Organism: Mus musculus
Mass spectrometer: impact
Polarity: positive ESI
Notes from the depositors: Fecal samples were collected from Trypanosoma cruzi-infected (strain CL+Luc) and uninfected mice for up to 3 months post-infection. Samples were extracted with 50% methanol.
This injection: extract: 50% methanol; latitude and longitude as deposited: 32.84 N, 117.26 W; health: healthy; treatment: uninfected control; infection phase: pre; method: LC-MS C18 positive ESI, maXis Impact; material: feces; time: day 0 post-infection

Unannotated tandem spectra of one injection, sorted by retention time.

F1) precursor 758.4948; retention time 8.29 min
758.4927 100%; 117.0952 9%; 175.1384 6%; 157.1253 3%; 505.3336 3%; 157.1084 3%; 739.4481 3%; 186.1294 3%; 681.4090 3%; 447.2952 3%

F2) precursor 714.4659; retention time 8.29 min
714.4658 100%; 175.1390 8%; 117.0959 6%; 389.2553 4%; 308.2996 4%; 447.2990 3%; 709.4311 3%; 306.2786 3%; 593.3495 2%; 103.0476 2%

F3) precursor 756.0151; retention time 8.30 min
752.5095 100%; 175.1388 94%; 117.0961 81%; 233.1765 73%; 681.4100 47%; 753.0169 47%; 753.5025 43%; 313.2016 42%; 389.2539 42%; 157.1076 40%

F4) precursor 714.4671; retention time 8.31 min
714.4672 100%; 117.0966 3%; 157.1089 3%; 233.1804 3%; 175.1396 3%; 157.1282 3%; 389.2581 2%; 99.0863 2%; 147.0699 2%; 651.3923 2%

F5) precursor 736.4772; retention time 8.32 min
736.4799 100%; 117.0961 10%; 175.1387 7%; 186.1290 5%; 103.0454 5%; 99.0869 4%; 521.2918 3%; 505.3445 3%; 447.2943 3%; 87.0502 3%

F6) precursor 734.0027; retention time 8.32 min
117.0956 100%; 175.1358 85%; 730.4905 51%; 233.1783 44%; 306.2818 44%; 505.3336 38%; 103.0435 37%; 347.1677 37%; 389.2574 35%; 695.4234 35%

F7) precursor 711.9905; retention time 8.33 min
117.0953 100%; 175.1378 58%; 709.4373 39%; 186.1290 36%; 233.1780 36%; 157.1286 33%; 115.0789 28%; 389.2570 27%; 419.2260 27%; 313.2021 26%

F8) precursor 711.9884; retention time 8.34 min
175.1366 100%; 117.0964 67%; 233.1776 45%; 115.0802 36%; 103.0438 32%; 389.2534 31%; 419.2260 30%; 709.4346 30%; 205.1113 28%; 361.1843 26%

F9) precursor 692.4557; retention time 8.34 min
692.4533 100%; 117.0955 10%; 175.1370 7%; 665.4068 4%; 433.2433 4%; 186.1290 4%; 375.2033 4%; 689.4371 3%; 607.3682 3%; 491.2844 3%

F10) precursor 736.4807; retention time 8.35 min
736.4788 100%; 117.0952 11%; 175.1370 7%; 447.2986 6%; 389.2489 5%; 157.1241 4%; 157.1094 3%; 695.4167 3%; 233.1842 3%; 313.2006 3%

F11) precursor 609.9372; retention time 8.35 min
389.2559 100%; 117.0964 96%; 175.1367 76%; 606.3911 71%; 505.3314 47%; 157.1065 38%; 313.1964 37%; 607.0567 35%; 447.3004 34%; 607.3929 33%

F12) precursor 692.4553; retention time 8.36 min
692.4525 100%; 117.0957 4%; 175.1356 4%; 665.4055 3%; 433.2376 3%; 313.2032 3%; 447.2948 2%; 389.2508 2%; 186.1285 2%; 663.4540 2%

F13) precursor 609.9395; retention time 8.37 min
117.0951 100%; 389.2483 83%; 175.1368 74%; 447.2951 72%; 505.3371 67%; 563.3713 53%; 313.1975 44%; 115.0809 43%; 157.1252 42%; 233.1789 41%

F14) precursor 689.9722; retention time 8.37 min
175.1364 100%; 117.0947 69%; 549.3203 53%; 313.1990 46%; 607.3749 45%; 157.1064 42%; 389.2513 42%; 433.2462 40%; 491.2867 38%; 176.1421 37%

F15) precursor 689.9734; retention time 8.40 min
175.1366 100%; 117.0962 98%; 157.1254 60%; 491.2820 54%; 433.2451 48%; 313.2011 47%; 686.4691 47%; 549.3286 40%; 607.3694 39%; 687.4605 38%

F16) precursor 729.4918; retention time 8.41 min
729.4892 100%; 306.2812 29%; 117.0956 10%; 115.0794 7%; 175.1377 7%; 389.2510 7%; 307.2838 7%; 186.1266 6%; 726.4636 5%; 313.1984 5%

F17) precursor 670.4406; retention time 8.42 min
670.4399 100%; 117.0957 5%; 621.3847 5%; 505.2994 3%; 313.2013 3%; 81.0373 2%; 641.4296 2%; 157.1255 2%; 117.0574 2%; 87.0460 2%

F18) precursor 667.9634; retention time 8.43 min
117.0949 100%; 175.1380 100%; 665.0938 99%; 665.4343 88%; 664.7601 84%; 665.7612 52%; 389.2186 46%; 447.2614 44%; 389.2490 41%; 641.4323 40%

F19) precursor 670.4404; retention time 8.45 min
670.4398 100%; 117.0958 7%; 563.3442 4%; 175.1367 4%; 641.4342 4%; 447.2633 4%; 641.9370 3%; 117.0584 3%; 389.2405 3%; 621.3807 3%

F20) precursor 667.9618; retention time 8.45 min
665.1002 100%; 664.7649 65%; 117.0962 42%; 665.4243 39%; 664.4553 33%; 665.7769 27%; 175.1361 26%; 563.3428 26%; 233.1782 22%; 447.2607 21%

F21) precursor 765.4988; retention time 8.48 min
765.4980 100%; 117.0963 9%; 175.1377 7%; 157.1065 7%; 157.1267 6%; 186.1270 5%; 389.2519 5%; 233.1767 5%; 447.2951 5%; 505.3392 4%

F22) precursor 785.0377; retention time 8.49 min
117.0953 100%; 175.1363 75%; 782.0325 45%; 781.5236 44%; 739.4437 42%; 233.1773 37%; 99.0853 34%; 389.2552 33%; 157.1253 30%; 115.0805 29%

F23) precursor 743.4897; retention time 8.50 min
743.4882 100%; 117.0944 6%; 175.1367 5%; 389.2508 3%; 593.3448 3%; 621.4200 3%; 651.3921 3%; 709.4344 3%; 233.1797 3%; 103.0442 3%

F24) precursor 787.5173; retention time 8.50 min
787.5137 100%; 117.0960 17%; 175.1362 10%; 447.2882 6%; 99.0848 5%; 186.1278 5%; 623.3628 4%; 739.4489 4%; 449.2340 3%; 133.0906 3%

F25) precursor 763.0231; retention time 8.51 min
117.0955 100%; 175.1361 91%; 103.0435 54%; 389.2520 50%; 447.2932 47%; 157.1261 46%; 759.5039 42%; 233.1783 40%; 186.1276 39%; 115.0811 38%

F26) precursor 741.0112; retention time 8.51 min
117.0954 100%; 175.1369 59%; 737.4908 49%; 103.0439 44%; 99.0842 37%; 233.1761 35%; 419.2239 35%; 389.2547 31%; 709.4344 30%; 115.0789 29%

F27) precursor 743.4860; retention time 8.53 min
743.4882 100%; 117.0952 6%; 175.1371 5%; 186.1265 5%; 535.3084 4%; 505.3315 4%; 419.2238 4%; 447.2917 4%; 103.0440 4%; 477.2686 3%

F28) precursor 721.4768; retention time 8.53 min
721.4755 100%; 117.0950 8%; 175.1370 6%; 389.2546 5%; 607.3654 4%; 433.2449 4%; 186.1284 3%; 447.2899 3%; 665.4133 3%; 99.0841 2%

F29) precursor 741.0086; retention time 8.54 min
117.0956 100%; 233.1774 77%; 175.1383 65%; 157.1245 57%; 737.5051 57%; 419.2242 56%; 389.2497 53%; 535.3110 51%; 593.3513 43%; 99.0852 40%

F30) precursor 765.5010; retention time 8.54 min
765.4996 100%; 117.0958 11%; 175.1349 7%; 233.1754 6%; 447.2907 6%; 157.1260 5%; 157.1073 5%; 637.3870 4%; 505.3365 4%; 389.2511 4%
